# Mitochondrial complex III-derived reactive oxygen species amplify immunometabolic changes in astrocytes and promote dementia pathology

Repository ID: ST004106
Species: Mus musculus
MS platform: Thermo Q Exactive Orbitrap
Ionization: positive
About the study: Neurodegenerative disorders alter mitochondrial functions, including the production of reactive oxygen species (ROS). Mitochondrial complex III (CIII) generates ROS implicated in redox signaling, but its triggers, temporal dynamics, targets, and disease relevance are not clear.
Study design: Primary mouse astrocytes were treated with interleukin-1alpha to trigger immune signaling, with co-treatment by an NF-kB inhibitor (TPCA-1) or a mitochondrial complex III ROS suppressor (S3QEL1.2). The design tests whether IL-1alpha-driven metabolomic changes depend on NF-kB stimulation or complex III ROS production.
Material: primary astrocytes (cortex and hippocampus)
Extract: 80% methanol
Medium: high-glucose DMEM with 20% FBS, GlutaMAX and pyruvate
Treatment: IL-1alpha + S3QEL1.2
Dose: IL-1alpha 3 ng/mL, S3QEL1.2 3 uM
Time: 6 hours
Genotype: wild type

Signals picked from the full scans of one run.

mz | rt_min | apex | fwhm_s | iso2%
441.155 | 10.07 | 5.9e5 | 12 | -
156.077 | 10.09 | 5.6e8 | 16 | -
120.065 | 10.09 | 1.4e8 | 13 | 1
90.055 | 10.09 | 5.4e7 | 7 | -
110.071 | 10.09 | 1.9e7 | 13 | -
178.058 | 10.09 | 7.5e6 | 16 | -
121.069 | 10.09 | 6.8e6 | 13 | -
157.074 | 10.09 | 6.0e6 | 15 | -
82.052 | 10.09 | 8.3e5 | 7 | -
164.091 | 10.09 | 7.2e5 | 15 | -
521.193 | 10.09 | 5.7e5 | 12 | 11
74.060 | 10.10 | 4.2e6 | 14 | -
120.069 | 10.12 | 7.4e5 | 14 | -
781.305 | 10.14 | 6.9e5 | 9 | -
90.055 | 10.16 | 6.9e7 | 7 | -
380.165 | 10.16 | 3.1e7 | 12 | 3
402.147 | 10.16 | 2.3e7 | 13 | 3
156.071 | 10.16 | 3.0e6 | 11 | -
156.082 | 10.16 | 2.7e6 | 16 | -
418.121 | 10.16 | 1.4e6 | 12 | -
260.123 | 10.16 | 1.2e6 | 12 | -
82.052 | 10.16 | 9.3e5 | 6 | -
158.083 | 10.16 | 7.5e5 | 18 | -
362.155 | 10.16 | 6.9e5 | 12 | -
177.123 | 10.16 | 6.2e5 | 13 | -
120.062 | 10.16 | 5.9e5 | 9 | -
121.062 | 10.16 | 5.9e5 | 15 | -
83.060 | 10.20 | 5.2e6 | 13 | -
131.081 | 10.20 | 2.5e6 | 16 | -
132.102 | 10.20 | 1.5e6 | 27 | -
81.045 | 10.20 | 1.1e6 | 58 | -
126.055 | 10.20 | 9.3e5 | 78 | -
244.079 | 10.20 | 8.7e5 | 11 | -
247.057 | 10.20 | 7.9e5 | 11 | -
95.060 | 10.20 | 5.9e5 | 26 | -
511.155 | 10.20 | 5.8e5 | 9 | -
269.039 | 10.20 | 5.6e5 | 9 | -
203.052 | 10.22 | 3.2e6 | 20 | -
196.064 | 10.22 | 2.0e6 | 12 | 5
105.042 | 10.22 | 9.4e5 | 12 | -
130.086 | 10.22 | 9.2e5 | 14 | -
146.092 | 10.22 | 7.8e5 | 12 | -
391.101 | 10.26 | 3.4e6 | 12 | 3
234.076 | 10.26 | 1.1e6 | 12 | -
112.023 | 10.26 | 8.8e5 | 7 | -
390.105 | 10.26 | 8.7e5 | 11 | -
251.054 | 10.26 | 6.2e5 | 9 | 20
302.134 | 10.26 | 5.6e5 | 11 | -
335.094 | 10.28 | 1.4e6 | 12 | -
189.123 | 10.28 | 1.2e6 | 11 | -
98.071 | 10.28 | 5.9e5 | 7 | -
407.075 | 10.28 | 5.2e5 | 11 | -
83.060 | 10.30 | 3.1e6 | 25 | -
89.107 | 10.30 | 6.2e5 | 12 | -
110.027 | 10.32 | 2.8e7 | 9 | 5
229.118 | 10.32 | 8.2e6 | 13 | -
212.095 | 10.32 | 8.1e6 | 5 | 4
169.058 | 10.32 | 4.1e6 | 5 | -
132.065 | 10.32 | 2.6e6 | 5 | -
104.070 | 10.32 | 2.0e6 | 9 | -
304.100 | 10.32 | 1.3e6 | 5 | -
760.583 | 10.32 | 1.2e6 | 21 | -
92.016 | 10.32 | 1.2e6 | 8 | -
114.091 | 10.32 | 1.2e6 | 135 | -
131.118 | 10.32 | 1.0e6 | 5 | -
103.086 | 10.32 | 9.7e5 | 6 | -
184.181 | 10.32 | 7.4e5 | 6 | -
274.089 | 10.32 | 6.6e5 | 6 | -
153.991 | 10.32 | 6.0e5 | 5 | -
349.117 | 10.32 | 5.6e5 | 7 | -
235.041 | 10.32 | 5.3e5 | 5 | -
194.084 | 10.32 | 5.2e5 | 5 | -
282.118 | 10.34 | 4.1e6 | 16 | -
198.097 | 10.34 | 3.0e6 | 6 | -
252.107 | 10.34 | 1.7e6 | 14 | -
180.086 | 10.34 | 1.7e6 | 6 | -
302.070 | 10.34 | 1.4e6 | 4 | -
192.123 | 10.36 | 9.0e5 | 6 | -
84.044 | 10.38 | 3.4e6 | 6 | -
137.071 | 10.40 | 2.0e7 | 8 | -
171.076 | 10.40 | 1.7e7 | 5 | -
338.049 | 10.40 | 3.7e6 | 22 | -
340.046 | 10.40 | 3.0e6 | 21 | -
446.053 | 10.40 | 2.6e6 | 21 | -
336.052 | 10.40 | 1.9e6 | 23 | -
501.052 | 10.40 | 1.1e6 | 21 | -
128.018 | 10.40 | 1.1e6 | 5 | -
177.043 | 10.40 | 1.1e6 | 22 | -
444.056 | 10.42 | 2.3e6 | 21 | -
448.050 | 10.42 | 1.5e6 | 23 | -
712.066 | 10.42 | 1.3e6 | 21 | -
497.059 | 10.42 | 1.1e6 | 22 | -
179.040 | 10.42 | 1.1e6 | 21 | -
391.053 | 10.44 | 1.1e6 | 21 | -
393.049 | 10.44 | 1.1e6 | 20 | -
552.059 | 10.44 | 1.0e6 | 21 | -
660.062 | 10.44 | 6.1e5 | 21 | -
450.047 | 10.44 | 5.8e5 | 12 | -
167.048 | 10.46 | 2.7e6 | 13 | -
442.059 | 10.46 | 8.8e5 | 20 | -
